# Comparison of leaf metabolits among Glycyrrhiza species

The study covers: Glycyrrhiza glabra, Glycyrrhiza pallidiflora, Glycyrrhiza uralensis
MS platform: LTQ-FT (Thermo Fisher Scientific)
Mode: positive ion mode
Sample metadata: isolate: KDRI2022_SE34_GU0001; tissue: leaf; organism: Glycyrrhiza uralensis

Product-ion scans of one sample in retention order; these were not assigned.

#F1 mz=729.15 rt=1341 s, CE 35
Mass	319.11	343.09	361.14	385.19	427.13	463.17	481.02	531.12	549.13	567.09
Relative	100	2	10	1	2	2	47	2	8	15

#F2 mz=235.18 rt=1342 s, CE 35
Mass	86.06
Relative	100

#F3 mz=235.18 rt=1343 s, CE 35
Mass	86.11
Relative	100

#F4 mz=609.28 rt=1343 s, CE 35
Mass	174.10	195.15	224.21	236.22	365.23	368.17	397.23	436.18	448.21	577.40
Relative	3	13	3	8	13	10	100	14	97	26

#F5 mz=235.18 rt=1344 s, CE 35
Mass	86.10
Relative	100

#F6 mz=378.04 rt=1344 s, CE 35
Mass	309.97
Relative	100

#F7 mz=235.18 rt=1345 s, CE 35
Mass	86.09
Relative	100

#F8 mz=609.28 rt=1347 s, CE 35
Mass	174.21	195.10	224.15	236.13	365.28	368.19	397.22	436.24	448.20	577.27
Relative	3	15	3	9	14	11	100	12	98	24

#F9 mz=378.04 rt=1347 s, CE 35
Mass	309.95
Relative	100

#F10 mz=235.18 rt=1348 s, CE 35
Mass	86.09
Relative	100

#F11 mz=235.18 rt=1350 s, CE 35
Mass	86.10
Relative	100

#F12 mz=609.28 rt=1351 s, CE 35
Mass	195.07	236.19	365.21	368.20	397.23	434.23	436.17	448.19	577.27	591.24
Relative	13	8	13	12	99	2	14	100	25	3

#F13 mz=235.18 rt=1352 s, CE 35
Mass	86.06
Relative	100

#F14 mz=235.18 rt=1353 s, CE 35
Mass	86.10
Relative	100

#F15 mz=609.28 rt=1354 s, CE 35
Mass	195.09	236.11	365.18	368.15	397.23	434.23	436.26	448.23	577.29	592.29
Relative	15	7	14	11	100	3	14	98	25	3

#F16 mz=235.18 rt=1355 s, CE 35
Mass	86.08
Relative	100

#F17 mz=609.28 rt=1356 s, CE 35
Mass	174.13	195.07	236.22	365.21	368.20	397.24	436.23	448.22	577.29	592.25
Relative	3	13	8	13	9	99	13	100	24	3

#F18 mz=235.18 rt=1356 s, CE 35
Mass	86.10
Relative	100

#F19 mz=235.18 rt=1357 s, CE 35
Mass	86.09
Relative	100

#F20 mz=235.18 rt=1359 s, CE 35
Mass	86.08
Relative	100

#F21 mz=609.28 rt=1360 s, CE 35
Mass	195.07	236.12	365.22	368.18	397.25	434.26	436.22	448.25	577.30	592.25
Relative	14	7	13	12	100	3	12	98	26	3

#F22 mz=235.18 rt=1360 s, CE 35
Mass	86.09
Relative	100

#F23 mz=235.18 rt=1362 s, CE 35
Mass	86.07
Relative	100

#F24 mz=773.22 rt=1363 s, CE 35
Mass	303.08	413.21	431.05	447.17	449.16	465.05	593.22	610.95	626.95	754.98
Relative	41	3	3	2	14	100	3	55	44	3

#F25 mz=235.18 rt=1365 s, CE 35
Mass	86.09
Relative	100

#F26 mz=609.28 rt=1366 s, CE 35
Mass	195.15	236.17	365.23	368.28	397.24	436.24	448.22	577.29	591.32	592.27
Relative	13	7	12	11	98	13	100	26	3	3

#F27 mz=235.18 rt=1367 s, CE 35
Mass	86.09
Relative	100

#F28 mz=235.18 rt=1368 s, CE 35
Mass	86.07
Relative	100

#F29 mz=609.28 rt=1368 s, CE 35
Mass	174.11	195.15	236.23	365.24	368.15	397.20	434.24	436.15	448.21	577.28
Relative	3	14	8	13	10	99	3	13	100	25

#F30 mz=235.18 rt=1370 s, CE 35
Mass	86.09
Relative	100

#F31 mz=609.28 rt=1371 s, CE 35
Mass	195.16	236.23	365.24	368.20	397.24	434.27	436.18	448.24	577.37	591.28
Relative	15	6	14	11	100	3	14	99	25	3

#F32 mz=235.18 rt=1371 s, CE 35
Mass	86.10
Relative	100

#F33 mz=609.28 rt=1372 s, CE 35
Mass	195.17	236.24	365.24	368.19	397.23	434.26	436.15	448.22	577.28	592.22
Relative	13	8	13	11	98	3	13	100	26	3

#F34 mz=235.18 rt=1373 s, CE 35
Mass	86.08
Relative	100

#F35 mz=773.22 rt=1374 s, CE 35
Mass	303.12	345.08	413.07	431.23	447.18	449.16	465.03	610.97	626.94	755.17
Relative	43	3	2	2	2	8	100	32	45	3

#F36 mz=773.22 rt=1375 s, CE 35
Mass	303.10	345.09	413.20	431.14	449.14	465.02	610.46	611.10	626.93	754.99
Relative	42	2	2	2	10	100	4	31	45	2

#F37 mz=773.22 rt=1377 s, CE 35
Mass	303.07	345.07	413.11	431.05	447.05	449.18	465.04	610.96	627.02	755.04
Relative	43	2	2	1	2	10	100	31	49	4

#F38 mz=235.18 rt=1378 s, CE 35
Mass	86.09
Relative	100

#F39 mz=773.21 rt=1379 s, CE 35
Mass	303.10	345.16	413.05	447.19	449.09	465.03	593.11	610.95	627.01	755.03
Relative	42	4	1	1	9	100	2	34	50	5

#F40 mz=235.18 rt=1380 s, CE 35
Mass	86.10
Relative	100

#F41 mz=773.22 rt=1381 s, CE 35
Mass	303.06	345.17	413.18	431.16	449.07	465.06	593.07	611.05	626.92	754.98
Relative	43	3	2	2	10	100	3	33	50	8

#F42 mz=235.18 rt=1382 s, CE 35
Mass	86.08
Relative	100

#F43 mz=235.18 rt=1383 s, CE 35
Mass	86.08
Relative	100

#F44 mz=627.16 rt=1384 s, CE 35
Mass	303.12	345.18	414.20	447.16	465.04	608.25	609.27
Relative	38	1	1	2	100	4	3

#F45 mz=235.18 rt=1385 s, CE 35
Mass	86.09
Relative	100

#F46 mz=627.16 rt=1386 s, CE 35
Mass	303.16	345.09	414.19	447.16	465.02	608.33	609.31
Relative	38	1	1	2	100	5	2

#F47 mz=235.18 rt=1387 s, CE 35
Mass	86.10
Relative	100

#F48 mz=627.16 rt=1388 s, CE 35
Mass	303.10	345.16	414.37	447.03	465.04	608.28	609.26
Relative	38	1	1	1	100	5	2

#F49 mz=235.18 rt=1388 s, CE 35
Mass	86.09
Relative	100

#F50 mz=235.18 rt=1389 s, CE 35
Mass	86.10
Relative	100

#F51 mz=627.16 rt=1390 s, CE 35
Mass	303.07	345.17	396.31	413.26	414.29	447.07	465.02	594.38	608.31	609.30
Relative	38	2	1	1	4	2	100	1	12	5

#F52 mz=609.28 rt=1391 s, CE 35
Mass	174.18	195.11	236.26	365.22	368.16	397.24	434.29	436.17	448.22	577.31
Relative	3	13	8	14	11	100	4	13	98	27

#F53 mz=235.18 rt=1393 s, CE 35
Mass	86.10
Relative	100

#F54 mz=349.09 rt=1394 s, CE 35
Mass	185.11	187.11	289.04
Relative	100	61	1

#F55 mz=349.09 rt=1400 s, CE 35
Mass	185.09	187.06	267.31	331.14
Relative	100	64	2	3

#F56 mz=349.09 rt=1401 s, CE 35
Mass	185.12	187.12	267.12	288.92	331.17
Relative	100	65	1	2	2

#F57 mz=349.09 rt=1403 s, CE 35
Mass	185.06	187.10	331.06
Relative	100	65	2

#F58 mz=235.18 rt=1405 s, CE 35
Mass	86.10
Relative	100

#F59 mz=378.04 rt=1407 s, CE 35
Mass	309.96
Relative	100

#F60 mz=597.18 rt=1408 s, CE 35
Mass	387.02	435.25	447.00	459.05	477.04	525.03	543.17	553.10	561.05	579.03
Relative	62	13	8	53	17	38	17	100	74	38

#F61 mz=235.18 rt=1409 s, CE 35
Mass	86.09
Relative	100

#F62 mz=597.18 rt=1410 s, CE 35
Mass	387.13	435.02	459.14	476.92	483.16	525.00	542.96	553.23	561.05	578.97
Relative	45	39	100	25	12	50	12	65	75	51

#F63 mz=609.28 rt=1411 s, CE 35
Mass	195.17	224.17	236.14	365.22	368.18	397.23	434.15	436.16	448.21	577.29
Relative	13	3	8	12	11	100	3	12	99	25

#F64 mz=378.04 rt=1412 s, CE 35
Mass	309.99
Relative	100

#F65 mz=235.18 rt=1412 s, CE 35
Mass	86.09
Relative	100

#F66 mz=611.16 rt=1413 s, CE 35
Mass	398.22	449.23	473.12	491.13	515.17	527.09	545.08	557.12	575.13	593.09
Relative	11	11	44	15	7	15	16	10	35	100

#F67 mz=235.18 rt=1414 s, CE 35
Mass	86.09
Relative	100

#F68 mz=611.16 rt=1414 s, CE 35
Mass	398.28	449.22	473.10	491.15	527.08	539.22	545.09	557.18	575.09	593.08
Relative	9	10	45	13	15	8	16	10	34	100

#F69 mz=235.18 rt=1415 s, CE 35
Mass	86.10
Relative	100

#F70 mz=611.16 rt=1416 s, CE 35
Mass	398.25	449.24	473.09	491.17	527.16	539.20	545.18	557.07	575.08	593.10
Relative	11	10	44	14	13	8	17	11	33	100

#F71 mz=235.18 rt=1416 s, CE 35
Mass	86.09
Relative	100

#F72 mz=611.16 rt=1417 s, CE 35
Mass	398.28	449.22	473.10	491.17	527.16	539.14	545.08	557.18	575.09	593.07
Relative	13	13	47	14	15	8	16	10	34	100

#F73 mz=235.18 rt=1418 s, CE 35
Mass	86.09
Relative	100

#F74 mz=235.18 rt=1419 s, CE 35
Mass	86.09
Relative	100

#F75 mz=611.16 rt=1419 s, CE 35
Mass	397.26	398.27	449.25	473.08	491.17	527.18	545.09	557.17	575.09	593.09
Relative	10	20	20	46	13	14	16	11	33	100

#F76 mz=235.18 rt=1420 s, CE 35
Mass	86.10
Relative	100

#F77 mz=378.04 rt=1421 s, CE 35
Mass	309.95
Relative	100

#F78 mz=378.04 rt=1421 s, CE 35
Mass	309.95
Relative	100

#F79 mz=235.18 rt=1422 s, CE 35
Mass	86.07
Relative	100

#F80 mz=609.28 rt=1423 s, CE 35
Mass	195.07	236.13	365.20	368.26	397.24	434.14	436.16	448.22	577.39	592.40
Relative	12	7	13	10	93	3	12	100	24	3

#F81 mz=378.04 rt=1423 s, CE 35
Mass	310.00
Relative	100

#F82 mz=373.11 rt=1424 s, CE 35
Mass	153.10	193.16	211.04	355.10
Relative	13	3	100	2

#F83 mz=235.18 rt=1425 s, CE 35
Mass	86.10
Relative	100

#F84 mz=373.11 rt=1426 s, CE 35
Mass	153.11	193.07	211.06	355.17
Relative	14	3	100	2

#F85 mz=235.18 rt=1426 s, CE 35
Mass	86.08
Relative	100

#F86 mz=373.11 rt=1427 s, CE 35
Mass	153.06	193.08	211.05	355.05
Relative	14	3	100	2

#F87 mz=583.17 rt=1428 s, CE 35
Mass	379.10	396.35	421.21	475.02	481.21	511.06	529.25	547.18	565.13	568.12
Relative	5	5	10	6	6	10	14	54	100	5

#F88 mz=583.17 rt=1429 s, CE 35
Mass	396.16	463.11	474.95	511.12	529.14	533.43	539.25	547.13	564.66	565.26
Relative	9	10	10	15	33	11	9	100	17	94

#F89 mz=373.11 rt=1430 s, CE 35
Mass	127.11	153.13	193.09	211.04	355.08
Relative	1	13	3	100	3

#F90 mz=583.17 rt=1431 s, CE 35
Mass	379.20	410.91	445.10	474.92	499.15	511.20	529.24	539.10	547.15	565.08
Relative	3	4	9	4	5	7	12	8	85	100

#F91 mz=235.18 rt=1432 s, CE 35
Mass	86.11
Relative	100

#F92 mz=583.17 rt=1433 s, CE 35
Mass	427.20	445.20	457.02	462.93	469.02	511.09	529.10	539.16	547.05	565.08
Relative	3	7	2	6	2	5	18	2	80	100

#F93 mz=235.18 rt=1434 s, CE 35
Mass	86.09
Relative	100

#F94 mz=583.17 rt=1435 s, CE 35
Mass	411.00	445.18	457.13	462.99	475.14	499.12	511.16	529.19	547.10	565.09
Relative	3	6	3	5	2	3	5	15	80	100

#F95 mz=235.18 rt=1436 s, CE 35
Mass	86.09
Relative	100

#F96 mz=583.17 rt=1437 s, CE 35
Mass	411.02	445.13	457.07	463.12	475.15	499.12	511.10	529.16	547.08	565.10
Relative	3	6	3	4	3	2	5	15	73	100

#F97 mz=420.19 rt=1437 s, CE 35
Mass	145.09	162.93	205.02	217.01	241.10	252.79	259.06	270.80	277.02	294.87
Relative	13	11	13	16	12	17	43	24	16	100

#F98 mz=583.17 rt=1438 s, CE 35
Mass	411.09	445.10	457.11	463.10	475.14	481.07	511.21	529.10	547.17	565.08
Relative	2	6	3	4	3	2	4	14	81	100

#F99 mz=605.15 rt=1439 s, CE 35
Mass	425.18	443.19	485.18	497.24	515.22	527.14	545.19	551.12	569.16	587.12
Relative	13	17	6	2	7	3	4	6	31	100

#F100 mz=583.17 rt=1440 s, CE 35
Mass	411.18	445.08	457.20	463.16	474.86	481.18	511.16	529.13	547.10	565.16
Relative	2	10	3	3	3	3	7	12	76	100
